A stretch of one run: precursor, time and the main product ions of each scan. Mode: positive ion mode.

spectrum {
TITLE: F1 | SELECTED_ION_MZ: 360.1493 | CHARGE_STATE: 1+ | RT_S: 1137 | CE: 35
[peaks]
162.991 [0.056]; 180.066 [0.021]; 180.971 [0.014]; 198.174 [0.078]; 272.143 [0.033];
273.326 [0.017]; 276.753 [0.029]; 295.262 [0.038]; 297.249 [0.060]; 299.929 [0.119];
301.122 [0.018]; 306.719 [0.047]; 315.345 [0.018]; 323.057 [0.021]; 324.793 [1.000];
328.326 [0.039]; 342.245 [0.211]; 342.913 [0.593]
}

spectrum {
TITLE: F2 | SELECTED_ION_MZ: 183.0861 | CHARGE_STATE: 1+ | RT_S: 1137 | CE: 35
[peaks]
68.894 [0.036]; 86.963 [0.010]; 99.023 [0.025]; 110.938 [0.036]; 128.949 [0.114];
141.891 [0.137]; 146.948 [0.578]; 164.980 [1.000]; 166.118 [0.014]
}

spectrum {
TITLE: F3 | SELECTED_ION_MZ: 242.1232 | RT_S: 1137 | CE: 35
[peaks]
84.117 [0.110]; 128.081 [0.095]; 128.940 [0.095]; 152.038 [0.057]; 177.074 [0.118];
182.068 [0.055]; 183.012 [0.358]; 189.066 [0.098]; 196.097 [0.589]; 197.143 [0.429];
198.200 [0.068]; 199.018 [0.064]; 201.034 [0.098]; 207.013 [0.042]; 214.016 [0.181];
215.020 [0.056]; 224.070 [1.000]; 225.073 [0.182]
}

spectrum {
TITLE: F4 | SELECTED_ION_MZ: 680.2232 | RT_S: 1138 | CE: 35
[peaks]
281.149 [0.140]; 298.897 [0.304]; 306.869 [0.146]; 322.791 [0.073]; 337.380 [0.079];
339.257 [0.104]; 340.676 [0.079]; 364.902 [0.503]; 414.313 [0.060]; 472.985 [0.280];
489.092 [0.079]; 496.660 [0.196]; 530.596 [0.156]; 575.937 [0.086]; 644.085 [0.256];
644.940 [0.073]; 662.277 [0.461]; 662.911 [1.000]
}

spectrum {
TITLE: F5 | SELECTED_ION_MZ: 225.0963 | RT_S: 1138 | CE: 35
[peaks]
96.936 [0.034]; 105.002 [0.149]; 109.110 [0.038]; 110.944 [0.040]; 136.993 [0.034];
146.994 [0.065]; 151.159 [0.030]; 163.108 [0.048]; 164.984 [0.079]; 179.082 [0.102];
182.840 [0.062]; 183.977 [0.257]; 189.057 [0.090]; 197.134 [0.133]; 206.985 [1.000];
207.992 [0.211]; 209.072 [0.627]; 210.822 [0.059]
}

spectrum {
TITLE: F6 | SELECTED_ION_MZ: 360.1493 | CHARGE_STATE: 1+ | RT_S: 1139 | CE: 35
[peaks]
144.821 [0.024]; 163.059 [0.047]; 179.987 [0.080]; 197.982 [0.072]; 258.874 [0.045];
271.885 [0.103]; 288.223 [0.032]; 289.014 [0.092]; 297.821 [0.026]; 300.060 [0.025];
306.151 [0.031]; 307.032 [0.058]; 311.999 [0.024]; 324.233 [0.348]; 324.898 [1.000];
341.679 [0.269]; 342.841 [0.976]; 351.376 [0.032]
}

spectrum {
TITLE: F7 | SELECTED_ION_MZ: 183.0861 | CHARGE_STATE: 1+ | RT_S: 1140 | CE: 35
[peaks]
69.003 [0.038]; 86.965 [0.011]; 98.981 [0.027]; 110.966 [0.029]; 129.010 [0.100];
141.898 [0.133]; 147.056 [0.573]; 164.986 [1.000]; 166.116 [0.019]
}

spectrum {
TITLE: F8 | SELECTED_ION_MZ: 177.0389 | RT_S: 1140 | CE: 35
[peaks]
94.953 [0.051]; 128.967 [0.068]; 140.895 [1.000]; 148.974 [0.016]; 158.884 [0.050]
}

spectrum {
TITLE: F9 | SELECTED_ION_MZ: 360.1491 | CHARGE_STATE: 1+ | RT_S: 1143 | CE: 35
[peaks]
126.982 [0.026]; 144.980 [0.034]; 162.796 [0.055]; 180.036 [0.035]; 198.067 [0.060];
258.828 [0.024]; 271.838 [0.047]; 279.229 [0.011]; 288.756 [0.117]; 296.914 [0.012];
300.026 [0.067]; 306.896 [0.157]; 311.758 [0.013]; 324.094 [0.182]; 324.843 [0.669];
342.683 [1.000]
}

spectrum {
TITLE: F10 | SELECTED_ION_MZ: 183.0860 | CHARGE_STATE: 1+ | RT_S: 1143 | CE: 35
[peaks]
68.936 [0.037]; 98.993 [0.028]; 111.054 [0.032]; 128.999 [0.104]; 141.884 [0.151];
146.982 [0.593]; 164.994 [1.000]; 166.051 [0.022]
}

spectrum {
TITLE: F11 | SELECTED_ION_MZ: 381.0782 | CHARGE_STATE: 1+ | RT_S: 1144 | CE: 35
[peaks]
130.086 [0.108]; 177.058 [0.036]; 181.812 [0.035]; 200.997 [0.899]; 205.102 [0.058];
219.036 [0.613]; 264.934 [0.034]; 274.987 [0.078]; 291.132 [0.039]; 292.682 [0.085];
300.889 [0.042]; 303.224 [0.042]; 316.161 [0.062]; 318.968 [0.578]; 345.308 [0.069];
351.149 [0.034]; 352.853 [0.069]; 363.021 [1.000]
}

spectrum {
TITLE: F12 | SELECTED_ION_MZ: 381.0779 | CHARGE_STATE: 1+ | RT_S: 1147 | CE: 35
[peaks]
130.048 [0.081]; 183.019 [0.049]; 201.047 [0.821]; 219.032 [1.000]; 249.138 [0.059];
265.058 [0.091]; 271.073 [0.043]; 278.960 [0.078]; 279.940 [0.116]; 290.988 [0.254];
306.176 [0.061]; 319.151 [0.578]; 320.860 [0.145]; 335.000 [0.088]; 337.063 [0.147];
344.074 [0.045]; 362.901 [0.849]; 364.027 [0.067]
}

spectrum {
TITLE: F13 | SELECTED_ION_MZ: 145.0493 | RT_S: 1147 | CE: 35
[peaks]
84.971 [0.016]; 98.949 [0.267]; 126.942 [1.000]
}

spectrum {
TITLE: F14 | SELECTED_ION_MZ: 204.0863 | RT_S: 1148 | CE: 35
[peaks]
59.948 [0.727]; 83.935 [0.074]; 84.948 [0.209]; 96.009 [0.177]; 96.950 [0.093];
114.060 [0.665]; 125.999 [0.629]; 138.021 [0.320]; 143.933 [0.239]; 145.037 [0.587];
147.008 [0.084]; 155.983 [0.336]; 158.033 [0.170]; 163.045 [0.233]; 167.946 [1.000];
186.035 [0.945]; 187.044 [0.327]; 195.156 [0.081]
}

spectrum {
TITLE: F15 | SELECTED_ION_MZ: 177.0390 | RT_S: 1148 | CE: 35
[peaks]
94.879 [0.047]; 128.998 [0.058]; 140.907 [1.000]; 148.999 [0.015]; 158.888 [0.046]
}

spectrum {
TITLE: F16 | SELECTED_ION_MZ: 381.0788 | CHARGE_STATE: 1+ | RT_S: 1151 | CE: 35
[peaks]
186.960 [0.069]; 200.991 [0.605]; 210.837 [0.044]; 219.018 [0.719]; 239.270 [0.056];
269.169 [0.083]; 275.166 [0.049]; 291.085 [0.276]; 296.259 [0.064]; 297.186 [0.057];
314.099 [0.038]; 318.909 [0.581]; 320.891 [0.116]; 335.109 [0.129]; 337.062 [0.174];
345.059 [0.132]; 351.098 [0.062]; 362.917 [1.000]
}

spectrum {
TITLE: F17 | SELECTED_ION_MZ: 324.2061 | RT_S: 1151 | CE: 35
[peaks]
212.193 [0.029]; 268.144 [1.000]
}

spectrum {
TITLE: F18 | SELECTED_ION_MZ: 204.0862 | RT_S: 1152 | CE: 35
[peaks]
59.911 [0.716]; 84.923 [0.126]; 95.949 [0.177]; 113.986 [0.526]; 125.970 [0.455];
127.001 [0.072]; 132.999 [0.061]; 138.047 [0.271]; 144.047 [0.227]; 145.001 [0.571];
150.057 [0.063]; 156.045 [0.231]; 158.004 [0.131]; 162.078 [0.069]; 162.921 [0.263];
168.062 [1.000]; 185.970 [0.673]; 187.011 [0.262]
}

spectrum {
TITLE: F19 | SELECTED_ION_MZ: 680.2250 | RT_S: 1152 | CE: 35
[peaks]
245.260 [0.078]; 269.044 [0.203]; 299.216 [0.129]; 307.033 [0.385]; 322.727 [0.108];
359.267 [0.131]; 365.015 [0.351]; 460.438 [0.227]; 472.721 [0.093]; 488.808 [0.226];
497.801 [0.130]; 529.403 [0.093]; 535.740 [0.219]; 644.604 [0.071]; 651.739 [0.079];
657.047 [0.256]; 661.634 [0.078]; 662.673 [1.000]
}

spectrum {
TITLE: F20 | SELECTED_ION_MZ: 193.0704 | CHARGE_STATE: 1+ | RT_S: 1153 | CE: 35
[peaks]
87.021 [0.028]; 95.027 [0.024]; 100.858 [0.011]; 117.018 [0.037]; 118.980 [0.019];
128.983 [0.177]; 133.066 [0.017]; 135.059 [0.030]; 137.032 [0.025]; 138.954 [0.060];
148.118 [0.029]; 150.960 [0.018]; 156.855 [1.000]; 161.008 [0.016]; 162.973 [0.094];
164.808 [0.312]; 174.899 [0.526]; 176.102 [0.055]
}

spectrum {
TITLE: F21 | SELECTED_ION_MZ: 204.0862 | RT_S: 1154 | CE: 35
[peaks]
84.105 [0.082]; 85.024 [0.152]; 95.925 [0.218]; 114.019 [0.568]; 126.016 [0.555];
138.051 [0.208]; 143.961 [0.229]; 145.045 [0.603]; 150.101 [0.128]; 155.997 [0.268];
157.991 [0.236]; 162.056 [0.094]; 162.999 [0.285]; 167.968 [1.000]; 176.073 [0.097];
183.028 [0.115]; 185.982 [0.965]; 187.072 [0.260]
}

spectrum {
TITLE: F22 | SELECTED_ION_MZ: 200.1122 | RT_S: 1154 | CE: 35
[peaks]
83.982 [0.033]; 97.014 [0.062]; 121.957 [0.079]; 127.162 [0.031]; 130.160 [0.067];
134.026 [0.028]; 136.074 [0.092]; 152.056 [0.070]; 154.080 [0.121]; 156.125 [0.080];
158.007 [0.074]; 158.923 [0.177]; 164.005 [0.097]; 170.138 [0.044]; 171.912 [0.125];
181.958 [1.000]; 182.933 [0.718]; 191.037 [0.052]
}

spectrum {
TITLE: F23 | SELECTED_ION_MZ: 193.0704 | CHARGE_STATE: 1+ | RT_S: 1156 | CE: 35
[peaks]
86.999 [0.023]; 100.997 [0.014]; 129.014 [0.105]; 135.056 [0.015]; 138.961 [0.027];
146.983 [1.000]; 151.059 [0.011]; 156.891 [0.506]; 163.099 [0.040]; 165.003 [0.093];
174.939 [0.246]; 176.169 [0.020]
}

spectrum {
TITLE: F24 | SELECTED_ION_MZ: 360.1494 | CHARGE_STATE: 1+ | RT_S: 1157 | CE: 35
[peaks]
167.173 [0.059]; 184.998 [0.088]; 193.005 [0.109]; 199.038 [0.123]; 211.117 [0.084];
213.168 [0.088]; 215.144 [0.056]; 228.835 [0.113]; 273.120 [0.154]; 288.732 [0.101];
301.109 [0.119]; 307.824 [0.096]; 314.854 [0.258]; 317.045 [0.079]; 325.382 [0.301];
326.017 [0.442]; 343.115 [1.000]; 343.903 [0.608]
}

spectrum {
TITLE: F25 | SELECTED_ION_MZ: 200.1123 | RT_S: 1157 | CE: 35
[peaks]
69.976 [0.048]; 96.922 [0.076]; 98.054 [0.038]; 106.000 [0.047]; 126.144 [0.047];
136.082 [0.043]; 140.135 [0.062]; 151.995 [0.092]; 154.097 [0.103]; 155.028 [0.054];
156.062 [0.125]; 158.124 [0.035]; 158.956 [0.194]; 163.910 [0.194]; 171.959 [0.053];
182.043 [1.000]; 183.077 [0.576]; 190.997 [0.070]
}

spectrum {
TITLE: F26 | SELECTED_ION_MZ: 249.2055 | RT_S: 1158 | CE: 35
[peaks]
97.035 [0.016]; 100.896 [0.062]; 115.082 [0.319]; 116.921 [0.144]; 122.876 [0.018];
173.118 [1.000]; 175.011 [0.108]; 176.927 [0.020]; 188.987 [0.032]; 190.073 [0.018];
190.927 [0.028]; 192.996 [0.032]; 202.976 [0.047]; 204.119 [0.045]; 205.075 [0.040];
221.058 [0.018]; 231.043 [0.390]; 232.144 [0.055]
}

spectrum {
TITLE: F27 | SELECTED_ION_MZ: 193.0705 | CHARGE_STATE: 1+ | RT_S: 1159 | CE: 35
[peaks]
87.019 [0.015]; 119.010 [0.012]; 128.958 [0.070]; 138.989 [0.037]; 146.861 [1.000];
156.945 [0.418]; 163.041 [0.037]; 163.993 [0.015]; 164.888 [0.095]; 174.954 [0.203];
176.096 [0.014]
}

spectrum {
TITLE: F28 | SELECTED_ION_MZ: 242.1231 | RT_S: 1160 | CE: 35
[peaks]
84.001 [0.091]; 85.057 [0.039]; 97.947 [0.034]; 128.071 [0.154]; 143.946 [0.159];
156.011 [0.040]; 157.861 [0.034]; 182.142 [0.067]; 183.123 [0.280]; 196.076 [0.772];
197.131 [0.260]; 197.941 [0.042]; 199.984 [0.046]; 200.764 [0.088]; 206.066 [0.074];
214.273 [0.064]; 223.988 [1.000]; 225.108 [0.309]
}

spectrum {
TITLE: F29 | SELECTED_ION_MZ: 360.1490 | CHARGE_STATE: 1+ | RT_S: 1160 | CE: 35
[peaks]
180.954 [0.046]; 192.943 [0.050]; 197.980 [0.083]; 199.100 [0.078]; 232.032 [0.077];
258.990 [0.058]; 270.792 [0.134]; 272.802 [0.106]; 285.059 [0.067]; 307.930 [0.112];
319.899 [0.073]; 321.902 [0.079]; 324.710 [0.138]; 325.365 [0.348]; 326.025 [0.581];
333.038 [0.090]; 343.211 [1.000]; 344.061 [0.756]
}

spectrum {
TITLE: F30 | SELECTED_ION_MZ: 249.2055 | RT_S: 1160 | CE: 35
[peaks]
100.926 [0.061]; 114.916 [0.285]; 116.990 [0.144]; 122.932 [0.017]; 132.989 [0.015];
158.884 [0.011]; 172.938 [1.000]; 174.843 [0.083]; 177.131 [0.020]; 189.093 [0.046];
191.204 [0.019]; 193.065 [0.051]; 203.140 [0.048]; 204.157 [0.064]; 204.998 [0.019];
217.221 [0.017]; 231.137 [0.217]; 232.157 [0.032]
}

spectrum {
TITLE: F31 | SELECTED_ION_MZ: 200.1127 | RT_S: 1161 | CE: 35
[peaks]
81.072 [0.087]; 83.032 [0.078]; 84.018 [0.089]; 87.990 [0.059]; 107.971 [0.062];
122.057 [0.090]; 136.016 [0.138]; 140.096 [0.071]; 152.009 [0.168]; 154.063 [0.183];
156.020 [0.065]; 158.129 [0.103]; 158.938 [0.079]; 164.138 [0.137]; 170.182 [0.059];
172.142 [0.156]; 182.022 [1.000]; 183.093 [0.693]
}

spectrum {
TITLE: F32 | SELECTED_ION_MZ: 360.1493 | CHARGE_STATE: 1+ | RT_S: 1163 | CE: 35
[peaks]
180.790 [0.079]; 199.050 [0.050]; 211.170 [0.083]; 262.242 [0.071]; 271.151 [0.038];
274.340 [0.040]; 277.083 [0.045]; 277.798 [0.164]; 284.881 [0.033]; 298.835 [0.097];
302.124 [0.080]; 314.826 [0.223]; 316.703 [0.064]; 325.004 [0.388]; 325.963 [0.819];
332.909 [0.104]; 343.042 [1.000]; 344.009 [0.429]
}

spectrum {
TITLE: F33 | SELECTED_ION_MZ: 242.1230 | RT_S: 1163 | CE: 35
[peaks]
84.054 [0.120]; 110.031 [0.023]; 129.058 [0.031]; 154.113 [0.027]; 168.179 [0.043];
168.953 [0.030]; 170.012 [0.025]; 177.175 [0.103]; 183.010 [0.337]; 189.117 [0.027];
196.098 [0.446]; 197.103 [0.257]; 200.118 [0.031]; 200.864 [0.054]; 206.896 [0.080];
214.193 [0.074]; 223.999 [1.000]; 225.051 [0.208]
}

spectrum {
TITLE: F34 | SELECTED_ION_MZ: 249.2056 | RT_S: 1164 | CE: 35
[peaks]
100.903 [0.049]; 114.910 [0.270]; 116.917 [0.151]; 126.976 [0.013]; 172.944 [1.000];
175.033 [0.100]; 182.918 [0.016]; 187.043 [0.014]; 188.993 [0.031]; 193.167 [0.037];
202.909 [0.068]; 203.990 [0.041]; 205.088 [0.024]; 213.000 [0.014]; 221.051 [0.030];
231.039 [0.302]; 231.993 [0.027]; 240.162 [0.019]
}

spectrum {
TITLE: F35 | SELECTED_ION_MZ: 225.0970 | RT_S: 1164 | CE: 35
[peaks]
99.927 [0.084]; 104.953 [0.113]; 122.963 [0.043]; 137.112 [0.081]; 147.076 [0.177];
162.995 [0.052]; 165.036 [0.059]; 179.136 [0.113]; 181.082 [0.053]; 183.030 [0.048];
183.932 [0.172]; 189.098 [0.165]; 197.134 [0.112]; 202.129 [0.044]; 204.057 [0.072];
207.115 [1.000]; 208.075 [0.185]; 209.034 [0.866]
}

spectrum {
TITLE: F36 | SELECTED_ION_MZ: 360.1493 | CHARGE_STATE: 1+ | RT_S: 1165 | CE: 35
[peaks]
127.033 [0.055]; 162.935 [0.056]; 171.950 [0.020]; 179.977 [0.047]; 180.882 [0.033];
197.876 [0.055]; 265.010 [0.018]; 272.125 [0.046]; 288.926 [0.247]; 300.188 [0.024];
304.330 [0.022]; 306.791 [0.147]; 315.211 [0.024]; 316.266 [0.019]; 324.183 [0.271];
324.930 [1.000]; 341.740 [0.339]; 342.885 [0.956]
}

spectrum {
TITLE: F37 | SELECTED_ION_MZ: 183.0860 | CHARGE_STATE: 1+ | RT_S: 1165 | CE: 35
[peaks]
86.983 [0.010]; 99.040 [0.026]; 110.984 [0.031]; 128.953 [0.102]; 137.044 [0.015];
141.880 [0.160]; 146.981 [0.604]; 164.928 [1.000]; 165.977 [0.067]
}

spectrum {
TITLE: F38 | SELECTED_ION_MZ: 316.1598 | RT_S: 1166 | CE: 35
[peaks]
136.998 [0.397]; 176.939 [0.054]; 187.174 [0.065]; 227.259 [0.059]; 235.891 [0.069];
240.207 [0.041]; 252.868 [0.071]; 254.766 [0.081]; 256.229 [0.052]; 269.792 [0.061];
271.133 [0.053]; 272.009 [0.062]; 273.232 [0.051]; 275.099 [0.368]; 280.316 [0.045];
298.168 [0.733]; 298.870 [1.000]; 306.977 [0.071]
}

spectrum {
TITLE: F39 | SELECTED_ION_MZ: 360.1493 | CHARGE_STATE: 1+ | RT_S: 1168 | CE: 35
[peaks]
127.040 [0.030]; 145.047 [0.017]; 163.072 [0.064]; 180.080 [0.074]; 198.031 [0.092];
206.044 [0.019]; 225.838 [0.013]; 235.895 [0.012]; 276.812 [0.130]; 288.196 [0.028];
289.105 [0.117]; 292.296 [0.017]; 296.782 [0.012]; 306.799 [0.179]; 315.326 [0.019];
323.111 [0.032]; 324.776 [1.000]; 342.734 [0.952]
}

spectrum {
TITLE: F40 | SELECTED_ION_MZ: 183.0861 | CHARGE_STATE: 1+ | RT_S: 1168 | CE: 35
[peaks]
68.932 [0.037]; 86.967 [0.013]; 98.916 [0.028]; 111.029 [0.028]; 128.930 [0.107];
137.021 [0.019]; 141.908 [0.146]; 146.939 [0.583]; 164.949 [1.000]; 166.014 [0.064]
}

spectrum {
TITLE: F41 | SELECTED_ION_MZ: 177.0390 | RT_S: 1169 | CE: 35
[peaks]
94.907 [0.050]; 128.912 [0.071]; 140.938 [1.000]; 149.040 [0.034]; 158.856 [0.060]
}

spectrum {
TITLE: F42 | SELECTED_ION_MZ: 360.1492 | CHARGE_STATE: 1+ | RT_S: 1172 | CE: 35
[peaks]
127.072 [0.026]; 144.906 [0.037]; 162.960 [0.026]; 179.035 [0.013]; 179.979 [0.026];
198.127 [0.021]; 271.000 [0.024]; 273.239 [0.013]; 277.204 [0.046]; 288.871 [0.069];
297.221 [0.013]; 307.193 [0.021]; 309.298 [0.022]; 312.073 [0.021]; 324.152 [0.130];
324.898 [1.000]; 340.944 [0.034]; 342.747 [0.822]
}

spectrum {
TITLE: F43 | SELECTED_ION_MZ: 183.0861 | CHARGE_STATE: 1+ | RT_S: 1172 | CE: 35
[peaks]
68.884 [0.039]; 86.934 [0.011]; 99.014 [0.025]; 110.994 [0.037]; 128.913 [0.098];
137.037 [0.022]; 141.945 [0.167]; 146.976 [0.583]; 164.917 [1.000]; 165.957 [0.085]
}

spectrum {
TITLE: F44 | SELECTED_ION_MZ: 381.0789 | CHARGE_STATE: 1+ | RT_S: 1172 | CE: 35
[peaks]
200.987 [0.850]; 218.955 [0.714]; 264.931 [0.093]; 272.906 [0.042]; 274.939 [0.083];
277.018 [0.081]; 280.930 [0.043]; 291.348 [0.161]; 299.970 [0.088]; 317.321 [0.116];
319.141 [0.365]; 321.110 [0.111]; 335.003 [0.187]; 337.012 [0.207]; 345.113 [0.169];
346.254 [0.077]; 353.083 [0.173]; 362.894 [1.000]
}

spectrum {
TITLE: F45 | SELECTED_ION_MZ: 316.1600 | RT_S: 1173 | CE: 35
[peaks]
129.997 [0.040]; 136.948 [0.341]; 154.086 [0.085]; 185.039 [0.039]; 220.102 [0.039];
225.912 [0.064]; 227.077 [0.085]; 235.098 [0.041]; 251.735 [0.050]; 254.268 [0.041];
256.942 [0.050]; 269.941 [0.142]; 271.170 [0.094]; 272.216 [0.038]; 274.969 [0.299];
298.192 [0.184]; 298.870 [1.000]; 301.299 [0.045]
}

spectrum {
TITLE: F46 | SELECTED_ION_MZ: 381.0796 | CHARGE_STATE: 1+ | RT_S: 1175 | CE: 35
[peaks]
200.923 [0.869]; 212.860 [0.070]; 219.036 [1.000]; 251.042 [0.093]; 265.208 [0.143];
276.743 [0.068]; 283.224 [0.056]; 290.907 [0.373]; 293.190 [0.089]; 306.055 [0.056];
310.763 [0.108]; 319.008 [0.740]; 320.870 [0.130]; 337.046 [0.058]; 345.113 [0.161];
353.330 [0.076]; 357.903 [0.108]; 362.986 [0.781]
}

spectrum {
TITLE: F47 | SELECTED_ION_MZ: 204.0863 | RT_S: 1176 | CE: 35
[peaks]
84.984 [0.144]; 96.055 [0.144]; 113.983 [0.491]; 125.958 [0.479]; 127.013 [0.060];
137.989 [0.178]; 143.910 [0.203]; 145.019 [0.492]; 150.144 [0.054]; 156.059 [0.272];
157.965 [0.081]; 162.102 [0.120]; 163.009 [0.203]; 167.979 [1.000]; 180.980 [0.074];
183.033 [0.066]; 186.029 [0.655]; 187.022 [0.172]
}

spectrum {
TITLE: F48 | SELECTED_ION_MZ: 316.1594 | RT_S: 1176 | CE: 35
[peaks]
130.144 [0.076]; 136.941 [0.725]; 154.085 [0.302]; 177.191 [0.119]; 180.217 [0.079];
241.992 [0.095]; 250.986 [0.108]; 252.907 [0.112]; 253.820 [0.132]; 256.846 [0.278];
271.250 [0.121]; 272.195 [0.150]; 275.056 [0.374]; 281.157 [0.060]; 285.807 [0.109];
299.112 [1.000]; 301.350 [0.053]; 302.071 [0.076]
}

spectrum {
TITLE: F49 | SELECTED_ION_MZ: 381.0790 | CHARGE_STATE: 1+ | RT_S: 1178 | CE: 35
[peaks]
118.915 [0.060]; 129.976 [0.146]; 145.151 [0.069]; 200.883 [1.000]; 202.890 [0.055];
219.068 [0.844]; 227.031 [0.059]; 252.125 [0.083]; 290.841 [0.074]; 317.982 [0.078];
319.107 [0.545]; 320.813 [0.161]; 322.204 [0.084]; 335.059 [0.081]; 337.055 [0.149];
345.073 [0.060]; 351.153 [0.076]; 363.108 [0.789]
}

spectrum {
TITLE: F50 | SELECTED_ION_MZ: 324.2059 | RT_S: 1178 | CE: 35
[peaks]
212.040 [0.035]; 268.135 [1.000]
}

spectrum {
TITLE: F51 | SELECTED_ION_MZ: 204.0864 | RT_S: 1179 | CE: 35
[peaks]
59.985 [0.661]; 84.913 [0.145]; 96.062 [0.151]; 113.929 [0.590]; 125.943 [0.481];
126.831 [0.072]; 138.004 [0.306]; 144.112 [0.214]; 145.064 [0.568]; 156.094 [0.223];
158.130 [0.111]; 159.058 [0.068]; 163.066 [0.237]; 168.008 [1.000]; 175.977 [0.065];
180.897 [0.109]; 186.047 [0.823]; 187.038 [0.189]
}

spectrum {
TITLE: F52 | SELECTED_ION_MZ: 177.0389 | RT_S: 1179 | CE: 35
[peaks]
94.963 [0.046]; 128.918 [0.068]; 140.902 [1.000]; 148.965 [0.037]; 158.911 [0.058]
}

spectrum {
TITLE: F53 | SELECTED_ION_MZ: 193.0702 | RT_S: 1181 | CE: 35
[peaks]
86.903 [0.025]; 95.005 [0.039]; 100.997 [0.017]; 116.922 [0.030]; 128.968 [0.191];
132.917 [0.025]; 134.882 [0.036]; 137.018 [0.036]; 138.933 [0.063]; 148.019 [0.023];
151.073 [0.024]; 156.969 [1.000]; 160.853 [0.017]; 163.127 [0.081]; 164.071 [0.058];
164.857 [0.320]; 174.885 [0.516]; 175.950 [0.050]
}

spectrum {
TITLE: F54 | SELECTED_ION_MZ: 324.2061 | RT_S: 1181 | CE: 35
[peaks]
212.093 [0.031]; 268.123 [1.000]; 279.028 [0.013]
}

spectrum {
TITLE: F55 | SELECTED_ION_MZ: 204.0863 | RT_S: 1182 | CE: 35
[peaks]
83.989 [0.074]; 84.963 [0.106]; 95.921 [0.224]; 113.975 [0.659]; 125.957 [0.455];
137.932 [0.234]; 143.932 [0.221]; 144.945 [0.544]; 147.172 [0.087]; 149.945 [0.046];
155.984 [0.228]; 157.873 [0.059]; 162.150 [0.227]; 163.056 [0.305]; 167.985 [1.000];
181.141 [0.070]; 185.966 [0.656]; 186.966 [0.274]
}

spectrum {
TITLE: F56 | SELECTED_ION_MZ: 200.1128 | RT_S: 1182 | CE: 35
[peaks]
68.886 [0.046]; 80.942 [0.056]; 97.932 [0.044]; 111.068 [0.065]; 112.028 [0.065];
122.050 [0.088]; 126.046 [0.105]; 130.067 [0.061]; 139.820 [0.064]; 151.984 [0.131];
154.129 [0.139]; 158.143 [0.067]; 158.956 [0.178]; 164.095 [0.146]; 170.000 [0.075];
172.154 [0.123]; 181.991 [0.919]; 183.059 [1.000]
}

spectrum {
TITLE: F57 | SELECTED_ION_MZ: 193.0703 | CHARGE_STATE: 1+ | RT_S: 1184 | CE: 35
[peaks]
87.007 [0.015]; 94.879 [0.012]; 118.939 [0.012]; 128.973 [0.085]; 138.995 [0.021];
146.825 [1.000]; 147.988 [0.012]; 151.092 [0.013]; 156.893 [0.339]; 162.964 [0.042];
165.136 [0.051]; 174.904 [0.193]; 176.012 [0.023]
}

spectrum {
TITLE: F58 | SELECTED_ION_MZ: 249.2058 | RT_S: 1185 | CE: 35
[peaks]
100.932 [0.076]; 114.898 [0.385]; 116.882 [0.152]; 123.031 [0.018]; 133.053 [0.036];
159.138 [0.021]; 161.059 [0.018]; 173.101 [1.000]; 174.882 [0.103]; 189.038 [0.057];
193.065 [0.032]; 202.953 [0.027]; 204.229 [0.065]; 205.013 [0.022]; 207.005 [0.023];
221.158 [0.016]; 231.036 [0.286]; 232.091 [0.020]
}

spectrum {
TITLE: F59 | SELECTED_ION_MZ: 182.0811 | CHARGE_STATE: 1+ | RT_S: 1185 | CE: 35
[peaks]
135.962 [0.245]; 164.941 [1.000]
}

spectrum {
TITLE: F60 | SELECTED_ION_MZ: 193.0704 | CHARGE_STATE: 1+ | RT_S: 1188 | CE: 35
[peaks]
87.053 [0.033]; 94.913 [0.027]; 96.996 [0.013]; 106.965 [0.015]; 116.967 [0.024];
119.045 [0.021]; 129.027 [0.160]; 133.007 [0.015]; 135.057 [0.026]; 137.036 [0.028];
138.963 [0.032]; 151.006 [0.033]; 156.933 [1.000]; 162.897 [0.083]; 165.069 [0.153];
174.947 [0.476]; 176.147 [0.037]; 184.057 [0.012]
}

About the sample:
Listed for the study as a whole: Petroselinum crispum, blank sample
Mass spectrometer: LTQ-FT (Thermo Fisher Scientific)
This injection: treatment: greenhouse grown, 34S labeled; organism: Petroselinum crispum; cultivar: Paramount; tissue: shoot
Data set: LC-MS analysis of parsley
